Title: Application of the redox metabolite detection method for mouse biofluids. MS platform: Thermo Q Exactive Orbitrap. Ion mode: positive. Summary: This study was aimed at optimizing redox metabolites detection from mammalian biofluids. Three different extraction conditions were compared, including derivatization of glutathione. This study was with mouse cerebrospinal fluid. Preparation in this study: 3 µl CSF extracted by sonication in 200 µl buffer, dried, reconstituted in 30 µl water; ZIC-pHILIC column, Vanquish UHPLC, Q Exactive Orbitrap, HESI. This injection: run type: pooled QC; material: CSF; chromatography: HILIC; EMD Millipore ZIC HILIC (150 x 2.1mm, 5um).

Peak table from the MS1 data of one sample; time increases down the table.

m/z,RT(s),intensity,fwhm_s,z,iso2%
154.123,458,3.0e4,20,-,-
355.284,458,2.8e4,53,-,-
125.038,458,2.7e4,68,-,-
203.143,458,2.4e4,12,-,-
400.350,458,1.8e4,15,-,-
247.226,460,3.1e4,195,-,-
354.124,460,2.4e4,9,-,-
91.054,461,3.2e4,136,-,-
240.180,461,2.7e4,14,-,-
234.149,461,2.6e4,36,-,-
221.074,461,2.6e4,41,-,-
173.118,461,2.5e4,27,-,-
218.988,461,2.3e4,20,-,-
200.176,461,2.2e4,18,-,-
109.076,461,1.9e4,27,-,-
140.959,463,3.3e4,97,-,-
256.093,463,2.4e4,15,-,-
189.149,463,2.3e4,14,-,-
410.186,463,1.9e4,18,-,-
181.122,464,2.9e4,53,-,-
220.182,464,2.8e4,205,-,-
189.087,464,2.7e4,15,-,-
148.060,464,2.3e4,45,-,-
183.138,464,2.1e4,33,-,-
146.081,464,1.8e4,12,-,-
196.126,464,1.8e4,6,-,-
128.071,466,2.5e4,77,-,-
140.107,466,2.5e4,15,-,-
293.174,466,2.1e4,24,-,-
153.139,466,1.6e4,12,-,-
82.945,467,3.0e4,20,-,-
355.116,467,2.5e4,15,-,-
129.139,467,2.1e4,26,-,-
654.566,467,1.8e4,9,-,-
372.319,467,1.8e4,8,-,-
285.200,469,3.4e4,97,-,-
118.123,469,2.5e4,53,-,-
284.295,469,2.1e4,15,-,-
144.102,469,2.1e4,11,-,-
229.199,469,2.0e4,23,-,-
